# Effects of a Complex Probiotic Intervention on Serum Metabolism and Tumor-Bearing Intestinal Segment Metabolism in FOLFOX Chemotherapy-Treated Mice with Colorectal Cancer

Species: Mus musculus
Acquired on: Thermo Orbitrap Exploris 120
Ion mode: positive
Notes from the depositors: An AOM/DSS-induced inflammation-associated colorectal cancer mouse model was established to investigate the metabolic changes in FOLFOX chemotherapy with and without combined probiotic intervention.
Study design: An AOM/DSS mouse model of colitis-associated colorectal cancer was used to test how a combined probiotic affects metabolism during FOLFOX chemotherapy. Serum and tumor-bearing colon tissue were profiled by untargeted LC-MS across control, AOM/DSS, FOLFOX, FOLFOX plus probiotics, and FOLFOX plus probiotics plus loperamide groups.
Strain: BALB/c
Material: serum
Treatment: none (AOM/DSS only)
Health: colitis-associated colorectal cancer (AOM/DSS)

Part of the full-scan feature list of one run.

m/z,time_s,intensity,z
200.077,160,3.5e5,-
234.027,160,2.0e5,-
202.107,160,1.3e5,-
242.100,160,1.2e5,-
321.112,160,8.3e4,-
202.074,160,6.9e4,-
375.143,160,6.2e4,-
500.277,160,6.2e4,-
261.180,160,1.9e6,1
619.287,160,3.4e5,-
104.079,160,2.7e5,-
236.162,160,2.4e5,-
209.092,160,1.8e5,-
104.086,160,1.2e5,-
299.137,160,1.1e5,-
104.136,160,1.1e5,-
104.125,160,9.4e4,-
149.124,160,9.2e4,-
192.065,160,8.0e4,-
283.162,161,6.2e5,-
266.203,161,5.4e5,-
338.149,161,4.6e5,1
202.155,161,1.7e5,-
234.127,161,1.3e5,-
476.277,161,1.2e5,-
182.057,161,1.2e5,-
165.098,161,6.8e4,-
140.002,162,2.2e6,-
365.207,162,5.0e5,-
459.250,162,2.6e5,1
247.176,162,2.5e5,-
435.250,162,2.1e5,1
452.277,162,1.5e5,-
292.198,162,1.5e5,-
337.187,162,6.4e4,-
417.240,162,2.4e5,1
296.149,162,1.9e5,-
180.978,162,1.3e5,-
244.177,162,1.2e5,-
457.233,162,8.6e4,-
441.240,162,8.2e4,-
176.139,163,7.1e5,1
202.118,163,7.0e5,1
213.063,163,1.7e5,-
199.101,163,1.7e5,-
116.986,163,1.2e5,-
182.075,163,1.1e5,-
279.134,163,9.9e4,-
176.983,163,9.3e4,-
170.129,163,8.6e4,-
393.240,163,6.6e4,-
178.086,164,1.5e6,1
230.070,164,5.8e5,-
342.170,164,4.4e5,-
223.084,164,3.5e5,-
248.043,164,3.5e5,-
214.092,164,3.1e5,-
301.143,164,2.2e5,-
345.187,164,1.7e5,-
319.116,164,1.6e5,-
252.102,164,1.6e5,-
116.107,164,1.6e5,-
252.052,164,1.4e5,-
288.180,164,1.3e5,-
176.066,164,1.3e5,-
158.081,164,1.3e5,-
271.096,164,1.2e5,-
255.119,164,1.2e5,-
229.037,164,1.2e5,-
236.074,164,1.2e5,-
566.345,164,1.2e5,-
555.310,164,1.1e5,-
87.094,164,1.1e5,-
80.049,164,9.8e4,-
337.142,164,8.7e4,-
131.081,164,7.8e4,-
104.992,164,7.6e4,-
229.086,164,7.1e4,-
130.086,164,2.2e6,1
152.071,164,8.9e5,-
394.114,164,5.1e5,-
142.035,164,4.0e5,-
124.024,164,2.8e5,-
223.108,164,1.9e5,-
260.053,164,1.8e5,-
157.975,164,1.4e5,-
353.088,164,1.4e5,-
220.134,164,1.1e5,-
243.134,164,8.5e4,-
228.196,164,7.3e4,-
261.108,164,7.3e4,-
243.053,164,6.5e4,-
140.002,165,2.4e6,1
165.051,165,1.1e6,1
181.028,165,1.0e6,1
117.048,165,9.6e5,-
72.081,165,6.8e5,-
158.012,165,6.2e5,-
108.056,165,6.0e5,1
199.001,165,5.4e5,-
98.975,165,4.4e5,-
411.050,165,3.8e5,-
427.024,165,3.2e5,-
150.112,165,2.3e5,-
200.997,165,2.2e5,-
268.129,165,1.8e5,-
158.129,165,1.7e5,-
323.000,165,1.5e5,-
212.074,165,1.4e5,-
243.984,165,1.3e5,-
125.071,165,1.3e5,-
169.076,165,1.2e5,-
85.076,165,1.2e5,-
152.079,165,1.1e5,-
175.985,165,1.1e5,-
128.082,165,1.1e5,-
228.010,165,1.0e5,-
182.081,165,7.5e4,-
276.180,166,1.6e6,-
277.089,166,8.4e5,-
74.096,166,7.8e5,-
70.065,166,6.1e5,-
177.135,166,5.9e5,-
83.060,166,4.6e5,-
393.118,166,4.1e5,-
113.071,166,3.9e5,-
533.151,166,3.1e5,-
293.063,166,3.1e5,-
365.047,166,2.7e5,-
274.274,166,2.7e5,1
97.076,166,2.1e5,-
206.150,166,1.7e5,-
97.040,166,1.6e5,-
192.113,166,1.2e5,-
163.050,166,1.2e5,-
81.045,166,1.1e5,-
237.098,166,8.9e4,-
87.055,166,7.7e4,-
350.112,166,7.3e4,-
155.118,166,6.8e4,-
144.033,166,6.3e4,-
105.066,166,6.2e4,-
233.063,166,1.8e6,1
191.081,166,1.8e6,1
253.116,166,1.3e6,-
89.071,166,8.2e5,-
161.071,166,7.8e5,-
191.105,166,7.0e5,-
302.160,166,6.4e5,-
221.042,166,5.8e5,-
269.090,166,5.3e5,-
231.134,166,4.1e5,-
199.999,166,3.3e5,-
174.079,166,3.2e5,-
110.071,166,3.0e5,-
260.074,166,3.0e5,1
176.071,166,2.9e5,-
517.174,166,2.7e5,-
86.060,166,2.7e5,-
349.073,166,2.6e5,-
249.037,166,2.5e5,-
158.972,166,2.2e5,-
98.071,166,2.2e5,-
332.134,166,2.0e5,-
175.086,166,2.0e5,-
112.062,166,1.7e5,-
193.097,166,1.7e5,-
172.063,166,1.6e5,-
174.055,166,1.6e5,-
146.081,166,1.5e5,-
150.078,166,1.5e5,-
188.082,166,1.3e5,-
162.055,166,1.3e5,-
126.066,166,1.3e5,-
144.113,166,1.1e5,-
225.207,166,9.5e4,-
261.040,166,9.0e4,-
159.113,166,7.0e4,-
206.093,166,7.0e4,-
124.051,166,6.8e4,-
230.139,167,2.9e6,1
180.049,167,2.1e6,1
220.108,167,1.7e6,1
196.023,167,1.5e6,-
246.095,167,8.8e5,-
244.079,167,3.6e5,-
386.124,167,2.1e5,-
126.990,167,1.8e5,-
245.066,167,1.6e5,-
112.087,167,1.6e5,-
266.172,167,1.4e5,-
114.055,167,1.1e5,-
198.021,167,1.0e5,-
304.061,167,9.2e4,-
183.088,167,9.0e4,-
100.112,167,7.9e4,-
429.210,167,7.4e4,-
185.071,167,6.8e4,-
244.144,167,6.6e4,-
250.178,167,6.5e4,-
